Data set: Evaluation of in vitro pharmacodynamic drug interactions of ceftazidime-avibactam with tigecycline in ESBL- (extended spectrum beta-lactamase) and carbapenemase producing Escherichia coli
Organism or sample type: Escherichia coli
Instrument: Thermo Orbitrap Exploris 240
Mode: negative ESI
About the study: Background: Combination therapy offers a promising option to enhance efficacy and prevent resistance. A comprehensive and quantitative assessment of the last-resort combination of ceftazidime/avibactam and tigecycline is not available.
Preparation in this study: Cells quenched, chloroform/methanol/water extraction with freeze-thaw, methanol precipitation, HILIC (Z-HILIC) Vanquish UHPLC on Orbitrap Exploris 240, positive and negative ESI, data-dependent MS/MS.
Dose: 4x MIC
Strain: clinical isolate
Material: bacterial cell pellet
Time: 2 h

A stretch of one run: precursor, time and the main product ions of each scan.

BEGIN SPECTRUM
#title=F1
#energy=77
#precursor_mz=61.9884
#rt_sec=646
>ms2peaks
45.994 : 8
61.988 : 100
END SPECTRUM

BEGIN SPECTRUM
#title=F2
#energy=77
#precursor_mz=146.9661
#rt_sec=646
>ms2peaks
45.994 : 4
61.988 : 100
END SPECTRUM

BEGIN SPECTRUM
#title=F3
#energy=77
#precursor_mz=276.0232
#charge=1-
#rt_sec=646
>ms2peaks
117.929 : 30
168.993 : 84
171.009 : 100
185.025 : 51
197.002 : 29
229.015 : 44
END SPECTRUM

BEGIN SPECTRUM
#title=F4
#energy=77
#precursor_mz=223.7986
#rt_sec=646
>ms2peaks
53.585 : 10
60.584 : 9
123.902 : 99
125.900 : 100
223.799 : 18
END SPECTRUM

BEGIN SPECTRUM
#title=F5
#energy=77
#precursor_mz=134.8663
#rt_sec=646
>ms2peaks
71.534 : 1
99.926 : 8
110.309 : 1
134.866 : 100
END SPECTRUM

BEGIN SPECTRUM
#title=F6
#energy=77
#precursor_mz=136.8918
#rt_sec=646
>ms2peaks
49.970 : 5
94.981 : 7
99.926 : 12
136.892 : 100
END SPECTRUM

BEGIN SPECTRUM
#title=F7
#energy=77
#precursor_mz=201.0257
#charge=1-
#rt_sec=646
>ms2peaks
59.014 : 100
157.036 : 7
201.026 : 9
END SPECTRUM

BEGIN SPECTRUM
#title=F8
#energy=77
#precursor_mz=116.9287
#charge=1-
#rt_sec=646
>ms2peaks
70.617 : 1
71.812 : 2
99.926 : 34
116.929 : 100
END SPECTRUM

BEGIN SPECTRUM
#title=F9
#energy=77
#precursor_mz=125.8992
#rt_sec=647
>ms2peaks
45.485 : 2
45.575 : 3
58.674 : 3
58.812 : 3
76.169 : 2
91.472 : 3
116.346 : 2
116.884 : 2
125.900 : 100
END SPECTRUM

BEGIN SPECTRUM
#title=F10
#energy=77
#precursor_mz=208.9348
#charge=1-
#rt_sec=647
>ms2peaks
96.161 : 78
104.918 : 73
128.651 : 76
129.010 : 98
156.320 : 89
200.323 : 100
END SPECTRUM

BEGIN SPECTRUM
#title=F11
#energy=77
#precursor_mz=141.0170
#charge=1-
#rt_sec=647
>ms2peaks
59.014 : 100
END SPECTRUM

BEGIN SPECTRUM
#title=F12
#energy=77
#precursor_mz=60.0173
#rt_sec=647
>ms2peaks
60.017 : 100
END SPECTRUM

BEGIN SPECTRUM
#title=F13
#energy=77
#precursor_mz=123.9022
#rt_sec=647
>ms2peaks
40.935 : 2
47.522 : 2
60.463 : 2
67.266 : 2
72.439 : 2
94.030 : 3
123.902 : 100
END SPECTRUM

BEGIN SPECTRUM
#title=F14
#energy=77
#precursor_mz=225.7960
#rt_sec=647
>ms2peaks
114.116 : 16
123.902 : 27
125.900 : 100
127.897 : 32
170.935 : 13
END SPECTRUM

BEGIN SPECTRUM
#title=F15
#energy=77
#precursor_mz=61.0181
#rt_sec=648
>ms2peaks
61.018 : 100
END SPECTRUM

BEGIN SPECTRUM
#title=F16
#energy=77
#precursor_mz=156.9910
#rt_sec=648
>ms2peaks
59.014 : 100
112.923 : 11
END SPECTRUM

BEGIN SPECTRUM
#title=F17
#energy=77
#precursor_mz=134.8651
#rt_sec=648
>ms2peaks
62.488 : 1
87.258 : 1
99.926 : 11
134.866 : 100
END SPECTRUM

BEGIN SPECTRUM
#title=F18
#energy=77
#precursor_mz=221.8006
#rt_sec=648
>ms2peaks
121.667 : 6
123.902 : 100
221.802 : 10
END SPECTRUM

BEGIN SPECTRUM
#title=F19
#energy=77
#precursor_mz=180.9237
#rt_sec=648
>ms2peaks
49.926 : 15
83.025 : 100
111.995 : 16
112.922 : 18
END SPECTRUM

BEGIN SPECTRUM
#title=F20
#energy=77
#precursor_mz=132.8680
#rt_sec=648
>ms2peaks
43.022 : 1
103.899 : 1
132.868 : 100
END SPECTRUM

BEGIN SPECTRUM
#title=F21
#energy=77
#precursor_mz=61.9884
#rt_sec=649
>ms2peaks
45.994 : 7
61.988 : 100
END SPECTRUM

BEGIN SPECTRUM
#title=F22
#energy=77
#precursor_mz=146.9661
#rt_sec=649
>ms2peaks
45.993 : 4
61.988 : 100
END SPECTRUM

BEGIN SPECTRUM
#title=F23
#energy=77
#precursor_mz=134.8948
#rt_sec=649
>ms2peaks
99.926 : 11
134.895 : 100
END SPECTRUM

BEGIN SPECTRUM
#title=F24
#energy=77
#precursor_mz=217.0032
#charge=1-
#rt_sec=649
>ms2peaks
49.394 : 6
55.841 : 6
58.268 : 5
59.014 : 100
60.336 : 6
67.194 : 5
125.469 : 5
142.349 : 6
174.993 : 24
217.003 : 10
END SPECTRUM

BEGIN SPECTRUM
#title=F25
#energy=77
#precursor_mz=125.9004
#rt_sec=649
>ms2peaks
51.695 : 2
63.341 : 2
97.162 : 3
117.311 : 2
125.900 : 100
END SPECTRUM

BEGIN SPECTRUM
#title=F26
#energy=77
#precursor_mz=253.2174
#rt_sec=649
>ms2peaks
207.923 : 19
253.218 : 100
END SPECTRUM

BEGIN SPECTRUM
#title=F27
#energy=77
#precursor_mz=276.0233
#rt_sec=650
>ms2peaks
50.061 : 24
84.105 : 25
84.894 : 25
168.994 : 100
171.009 : 95
185.025 : 52
229.014 : 59
END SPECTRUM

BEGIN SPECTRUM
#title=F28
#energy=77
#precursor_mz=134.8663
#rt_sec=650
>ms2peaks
61.052 : 1
75.071 : 1
99.926 : 8
120.998 : 1
134.866 : 100
END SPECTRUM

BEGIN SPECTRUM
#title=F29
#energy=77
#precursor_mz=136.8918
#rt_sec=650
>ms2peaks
76.970 : 5
94.981 : 7
99.926 : 12
136.892 : 100
END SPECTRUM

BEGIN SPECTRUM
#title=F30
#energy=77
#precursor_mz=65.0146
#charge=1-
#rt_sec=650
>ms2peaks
42.220 : 5
65.015 : 100
END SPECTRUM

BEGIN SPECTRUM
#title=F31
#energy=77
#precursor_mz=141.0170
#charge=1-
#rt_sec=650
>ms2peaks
59.014 : 100
END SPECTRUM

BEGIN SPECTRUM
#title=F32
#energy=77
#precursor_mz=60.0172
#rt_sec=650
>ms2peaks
60.017 : 100
END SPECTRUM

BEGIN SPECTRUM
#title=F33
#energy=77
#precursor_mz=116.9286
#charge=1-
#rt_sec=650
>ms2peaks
52.056 : 2
63.050 : 2
99.926 : 39
116.929 : 100
END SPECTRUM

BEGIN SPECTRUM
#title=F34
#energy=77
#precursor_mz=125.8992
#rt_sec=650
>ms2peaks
42.708 : 3
44.236 : 3
45.586 : 2
50.678 : 3
52.895 : 2
58.841 : 2
97.590 : 3
116.556 : 3
125.900 : 100
END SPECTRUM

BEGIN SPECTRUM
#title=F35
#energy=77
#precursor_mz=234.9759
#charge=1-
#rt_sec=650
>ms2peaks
55.552 : 20
55.615 : 23
57.845 : 20
59.014 : 100
64.655 : 18
153.405 : 19
194.075 : 18
END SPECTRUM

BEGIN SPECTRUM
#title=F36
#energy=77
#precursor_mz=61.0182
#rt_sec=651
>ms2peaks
61.018 : 100
END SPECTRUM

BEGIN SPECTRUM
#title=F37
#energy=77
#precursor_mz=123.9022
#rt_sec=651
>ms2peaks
45.200 : 2
45.425 : 2
46.838 : 2
47.962 : 2
60.553 : 2
61.585 : 2
65.640 : 2
65.910 : 2
74.826 : 2
75.245 : 2
115.177 : 2
123.902 : 100
END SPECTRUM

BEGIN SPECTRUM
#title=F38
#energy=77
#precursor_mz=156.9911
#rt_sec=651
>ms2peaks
44.590 : 6
59.014 : 100
64.800 : 5
70.793 : 6
83.274 : 6
END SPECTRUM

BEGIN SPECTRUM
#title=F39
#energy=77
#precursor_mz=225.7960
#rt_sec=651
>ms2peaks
55.987 : 11
123.902 : 17
125.900 : 100
127.898 : 25
177.853 : 12
203.882 : 10
225.798 : 17
END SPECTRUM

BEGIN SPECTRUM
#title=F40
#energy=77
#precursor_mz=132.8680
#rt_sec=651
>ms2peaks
64.993 : 1
115.033 : 1
132.868 : 100
END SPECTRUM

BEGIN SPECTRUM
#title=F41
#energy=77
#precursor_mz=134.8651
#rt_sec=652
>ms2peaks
56.037 : 1
99.926 : 10
134.866 : 100
END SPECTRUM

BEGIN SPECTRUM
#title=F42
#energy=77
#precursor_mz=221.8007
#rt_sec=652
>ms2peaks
59.375 : 7
68.221 : 7
98.335 : 7
122.947 : 7
123.902 : 100
160.563 : 7
221.802 : 10
END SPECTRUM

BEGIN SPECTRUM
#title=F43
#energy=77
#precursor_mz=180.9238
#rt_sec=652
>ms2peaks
83.025 : 100
114.525 : 21
180.925 : 24
END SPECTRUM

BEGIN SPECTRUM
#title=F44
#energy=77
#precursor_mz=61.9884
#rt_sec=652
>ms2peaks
45.994 : 7
61.988 : 100
END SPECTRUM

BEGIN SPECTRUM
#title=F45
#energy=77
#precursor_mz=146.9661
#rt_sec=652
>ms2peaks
45.994 : 4
61.988 : 100
END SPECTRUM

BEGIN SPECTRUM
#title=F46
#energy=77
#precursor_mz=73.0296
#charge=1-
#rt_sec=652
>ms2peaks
73.030 : 100
END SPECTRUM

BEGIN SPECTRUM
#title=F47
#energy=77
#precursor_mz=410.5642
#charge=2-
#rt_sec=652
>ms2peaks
125.435 : 41
134.047 : 100
235.977 : 44
267.509 : 43
632.742 : 43
END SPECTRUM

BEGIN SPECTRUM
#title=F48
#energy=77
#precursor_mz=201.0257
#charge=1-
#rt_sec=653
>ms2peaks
59.014 : 100
157.036 : 7
201.026 : 7
END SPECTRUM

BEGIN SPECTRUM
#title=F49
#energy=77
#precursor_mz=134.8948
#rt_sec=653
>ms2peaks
47.801 : 1
95.238 : 1
99.926 : 15
134.895 : 100
END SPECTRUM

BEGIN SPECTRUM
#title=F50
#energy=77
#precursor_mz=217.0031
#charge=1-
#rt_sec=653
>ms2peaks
59.014 : 100
87.039 : 6
144.044 : 7
174.992 : 31
217.003 : 9
END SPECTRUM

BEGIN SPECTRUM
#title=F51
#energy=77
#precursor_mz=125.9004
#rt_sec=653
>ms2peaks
52.580 : 3
86.038 : 2
125.900 : 100
END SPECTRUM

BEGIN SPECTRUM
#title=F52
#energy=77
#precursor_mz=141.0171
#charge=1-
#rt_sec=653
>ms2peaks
59.014 : 100
END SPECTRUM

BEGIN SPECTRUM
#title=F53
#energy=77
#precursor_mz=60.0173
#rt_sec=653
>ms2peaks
60.017 : 100
END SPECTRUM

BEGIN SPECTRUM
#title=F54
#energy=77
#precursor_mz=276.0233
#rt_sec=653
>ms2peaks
84.870 : 24
98.063 : 22
112.957 : 30
116.940 : 20
168.994 : 94
171.008 : 100
185.025 : 34
197.002 : 24
227.000 : 23
229.013 : 38
276.022 : 26
END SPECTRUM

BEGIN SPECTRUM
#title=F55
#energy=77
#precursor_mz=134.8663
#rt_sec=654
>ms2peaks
99.926 : 11
134.866 : 100
END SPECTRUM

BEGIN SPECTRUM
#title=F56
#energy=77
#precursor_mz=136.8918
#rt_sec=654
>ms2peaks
94.981 : 6
99.926 : 9
136.892 : 100
END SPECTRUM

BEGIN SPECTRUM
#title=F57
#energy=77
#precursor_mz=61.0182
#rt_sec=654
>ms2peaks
61.018 : 100
END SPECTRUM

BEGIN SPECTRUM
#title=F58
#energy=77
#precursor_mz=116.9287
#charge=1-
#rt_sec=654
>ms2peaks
46.661 : 2
48.242 : 2
75.221 : 2
81.120 : 2
99.926 : 40
102.903 : 2
116.929 : 100
END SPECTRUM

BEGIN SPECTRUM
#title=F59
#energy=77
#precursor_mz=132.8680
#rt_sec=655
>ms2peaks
59.187 : 1
97.931 : 1
132.868 : 100
END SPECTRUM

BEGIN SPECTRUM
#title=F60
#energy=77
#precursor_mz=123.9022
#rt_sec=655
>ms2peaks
81.079 : 1
90.033 : 1
91.938 : 1
105.894 : 2
123.902 : 100
END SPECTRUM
